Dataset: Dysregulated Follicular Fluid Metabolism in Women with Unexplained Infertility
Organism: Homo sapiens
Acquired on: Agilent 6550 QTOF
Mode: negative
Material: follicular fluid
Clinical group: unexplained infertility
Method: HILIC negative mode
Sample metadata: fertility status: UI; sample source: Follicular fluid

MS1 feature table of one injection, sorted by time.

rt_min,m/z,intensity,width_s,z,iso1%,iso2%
4.64,382.070,4.0e2,14,-,-,-
4.66,260.088,5.5e2,17,-,-,-
4.66,280.983,5.4e2,19,-,-,-
4.66,192.991,4.9e2,25,-,-,-
4.66,379.001,3.8e2,11,-,-,-
4.66,236.995,3.2e2,9,-,-,-
4.67,170.988,5.8e2,43,-,-,-
4.69,229.996,5.5e2,20,-,-,-
4.69,268.986,3.6e2,9,-,-,-
4.72,154.898,8.9e2,21,-,-,-
4.72,576.105,3.0e2,12,-,-,-
4.76,178.978,1.2e3,17,-,-,-
4.76,266.990,6.0e2,10,-,-,-
4.76,113.025,4.3e2,22,-,-,-
4.76,129.867,3.9e2,12,-,-,-
4.76,318.976,3.3e2,11,-,-,-
4.78,116.995,7.5e2,63,-,-,-
4.78,144.870,6.6e2,40,-,-,-
4.78,122.024,4.0e2,12,-,-,-
4.78,152.978,3.7e2,34,-,-,-
4.81,200.061,1.3e3,14,-,-,-
4.81,160.997,1.2e3,22,-,-,-
4.81,129.035,9.4e2,17,-,-,-
4.81,165.038,9.1e2,10,-,-,-
4.81,154.931,4.4e2,12,-,-,-
4.81,216.078,4.3e2,9,-,-,-
4.81,314.989,3.6e2,15,-,-,-
4.82,229.902,1.1e3,19,-,-,-
4.84,165.041,1.0e3,20,-,-,-
4.84,284.992,3.1e2,17,-,-,-
4.84,194.989,3.0e2,9,-,-,-
4.86,162.998,8.3e2,25,-,-,-
4.86,159.102,4.9e2,9,-,-,-
4.86,206.972,3.7e2,12,-,-,-
4.87,214.076,9.0e2,14,-,-,-
4.87,283.263,6.7e2,21,-,-,-
4.87,146.962,4.2e2,28,-,-,-
4.87,254.984,4.1e2,13,-,-,-
4.89,228.991,6.7e2,12,-,-,-
4.89,207.932,6.6e2,21,-,-,-
4.92,145.931,7.5e2,10,-,-,-
4.92,127.004,5.1e2,33,-,-,-
4.92,183.914,5.1e2,12,-,-,-
4.96,280.985,4.2e2,10,-,-,-
4.96,171.832,4.2e2,12,-,-,-
4.97,141.868,6.7e2,34,-,-,-
5.01,266.989,6.0e2,19,-,-,-
5.01,216.990,4.6e2,9,-,-,-
5.02,277.086,5.6e2,14,-,-,-
5.02,116.928,5.2e2,19,-,-,-
5.02,146.866,4.5e2,40,-,-,-
5.02,155.867,4.0e2,40,-,-,-
5.02,120.937,2.9e2,13,-,-,-
5.04,121.029,5.4e2,36,-,-,-
5.04,120.899,4.4e2,13,-,-,-
5.06,217.852,7.4e2,21,-,-,-
5.06,215.881,3.7e2,12,-,-,-
5.06,338.990,3.1e2,7,-,-,-
5.07,130.966,1.0e3,127,-,-,-
5.07,156.895,5.4e2,11,-,-,-
5.07,373.904,3.3e2,12,-,-,-
5.07,382.068,2.8e2,14,-,-,-
5.07,157.011,2.6e2,13,-,-,-
5.09,163.002,6.4e2,25,-,-,-
5.09,154.898,6.3e2,35,-,-,-
5.12,283.265,7.5e2,17,-,-,-
5.12,265.852,5.7e2,18,-,-,-
5.12,123.009,3.8e2,19,-,-,-
5.12,280.988,3.5e2,9,-,-,-
5.14,122.025,4.5e2,24,-,-,-
5.14,192.987,3.8e2,13,-,-,-
5.14,220.983,3.4e2,15,-,-,-
5.16,158.978,1.1e3,167,-,-,-
5.16,166.925,5.5e2,8,-,-,-
5.17,256.822,7.2e2,58,-,-,-
5.17,176.826,5.4e2,35,-,-,-
5.17,253.826,5.1e2,19,-,-,-
5.17,206.974,3.7e2,8,-,-,-
5.20,229.996,3.6e2,21,-,-,-
5.22,132.995,6.5e2,57,-,-,-
5.22,263.851,4.9e2,26,-,-,-
5.22,143.867,2.9e2,4,-,-,-
5.24,205.839,1.1e3,34,-,-,-
5.24,248.974,7.7e2,44,-,-,-
5.24,177.845,7.0e2,44,-,-,-
5.24,264.992,6.4e2,65,-,-,-
5.24,167.836,3.3e2,12,-,-,-
5.24,134.894,2.6e2,7,-,-,-
5.25,204.990,5.7e2,47,-,-,-
5.27,166.924,8.1e2,58,-,-,-
5.29,186.873,4.8e2,36,-,-,-
5.32,192.991,4.8e2,9,-,-,-
5.32,371.905,3.9e2,10,-,-,-
5.32,175.959,3.5e2,23,-,-,-
5.34,223.837,1.2e3,25,-,-,-
5.34,171.832,6.2e2,30,-,-,-
5.34,213.885,4.7e2,7,-,-,-
5.35,216.987,3.9e2,12,-,-,-
5.35,155.868,2.8e2,14,-,-,-
5.37,241.920,7.5e2,15,-,-,-
5.37,220.984,4.0e2,9,-,-,-
5.40,195.049,1.3e3,20,-,-,-
5.40,217.849,7.3e2,32,-,-,-
5.40,115.040,5.9e2,31,-,-,-
5.40,243.916,5.3e2,15,-,-,-
5.40,141.868,5.2e2,30,-,-,-
5.40,215.073,3.1e2,8,-,-,-
5.42,318.980,4.8e2,10,-,-,-
5.42,300.992,3.4e2,11,-,-,-
5.42,146.025,3.1e2,14,-,-,-
5.43,266.989,4.1e2,9,-,-,-
5.45,271.912,7.9e2,20,-,-,-
5.45,213.889,5.5e2,12,-,-,-
5.45,209.834,3.2e2,11,-,-,-
5.47,113.024,4.3e2,32,-,-,-
5.47,203.004,3.7e2,7,-,-,-
5.47,373.902,3.6e2,11,-,-,-
5.48,192.988,5.6e2,26,-,-,-
5.48,176.999,5.4e2,17,-,-,-
5.52,179.840,1.1e3,60,-,-,-
5.52,146.987,4.5e2,13,-,-,-
5.52,116.928,3.9e2,11,-,-,-
5.52,213.040,3.7e2,6,-,-,-
5.52,180.988,3.2e2,5,-,-,-
5.53,165.040,6.4e2,9,-,-,-
5.53,145.928,4.3e2,16,-,-,-
5.53,207.931,3.4e2,9,-,-,-
5.53,146.962,3.4e2,13,-,-,-
5.55,176.044,3.6e2,10,-,-,-
5.60,180.975,5.9e2,15,-,-,-
5.60,144.870,4.7e2,11,-,-,-
5.60,218.985,3.9e2,10,-,-,-
5.61,318.985,4.6e2,18,-,-,-
5.61,156.895,3.3e2,23,-,-,-
5.61,300.987,3.2e2,8,-,-,-
5.63,159.860,1.1e3,15,-,-,-
5.63,254.988,4.1e2,9,-,-,-
5.65,164.927,1.3e3,98,-,-,-
5.65,206.976,3.1e2,8,-,-,-
5.66,123.006,4.7e2,7,-,-,-
5.68,262.994,4.6e2,23,-,-,-
5.71,119.034,7.0e2,19,-,-,-
5.73,280.988,3.9e2,10,-,-,-
5.75,276.993,3.3e2,16,-,-,-
5.75,376.988,2.6e2,10,-,-,-
5.76,338.988,4.5e2,18,-,-,-
5.76,133.014,3.9e2,8,-,-,-
5.76,177.018,3.3e2,9,-,-,-
5.81,264.990,5.4e2,26,-,-,-
5.81,335.930,3.1e2,24,-,-,-
5.83,310.175,3.6e2,5,-,-,-
5.83,176.044,3.5e2,6,-,-,-
5.86,236.105,6.3e2,42,-,-,-
5.86,141.869,4.2e2,20,-,-,-
5.86,256.987,3.5e2,16,-,-,-
5.88,169.833,5.2e2,60,-,-,-
5.88,161.946,3.8e2,10,-,-,-
5.93,171.021,5.2e2,19,-,-,-
5.93,247.040,4.6e2,36,-,-,-
5.93,122.024,4.6e2,24,-,-,-
5.94,167.020,1.1e3,33,-,-,-
5.94,132.997,4.4e2,9,-,-,-
5.98,220.147,8.2e2,27,-,-,-
5.98,154.897,5.3e2,27,-,-,-
5.98,193.056,5.1e2,10,-,-,-
5.98,134.895,4.4e2,37,-,-,-
5.98,258.921,4.3e2,15,-,-,-
6.01,114.989,5.8e2,34,-,-,-
6.01,115.039,5.8e2,48,-,-,-
6.01,116.927,4.6e2,18,-,-,-
6.01,302.989,4.4e2,18,-,-,-
6.03,237.091,7.5e2,47,-,-,-
6.03,186.871,5.8e2,12,-,-,-
6.03,242.987,5.6e2,44,-,-,-
6.03,373.904,4.5e2,11,-,-,-
6.03,198.956,3.9e2,10,-,-,-
6.03,301.825,3.3e2,9,-,-,-
6.05,256.820,5.7e2,15,-,-,-
6.05,166.924,5.2e2,52,-,-,-
6.06,318.983,5.8e2,6,-,-,-
6.08,296.997,5.0e2,18,-,-,-
6.08,180.989,4.7e2,23,-,-,-
6.08,143.107,4.5e2,14,-,-,-
6.08,170.986,3.9e2,8,-,-,-
6.11,292.985,4.7e2,36,-,-,-
6.11,354.998,3.7e2,10,-,-,-
6.13,132.030,4.2e2,6,-,-,-
6.13,173.082,4.0e2,19,-,-,-
6.15,130.050,1.0e3,14,-,-,-
6.15,253.826,6.5e2,37,-,-,-
6.15,251.090,5.6e2,14,-,-,-
6.18,207.836,1.0e3,128,-,-,-
6.18,132.996,7.2e2,36,-,-,-
6.18,204.990,5.4e2,15,-,-,-
6.18,220.986,4.5e2,25,-,-,-
6.18,144.870,3.0e2,6,-,-,-
6.22,261.814,7.7e2,78,-,-,-
6.22,127.003,6.0e2,27,-,-,-
6.22,338.991,4.2e2,13,-,-,-
6.22,344.998,2.7e2,12,-,-,-
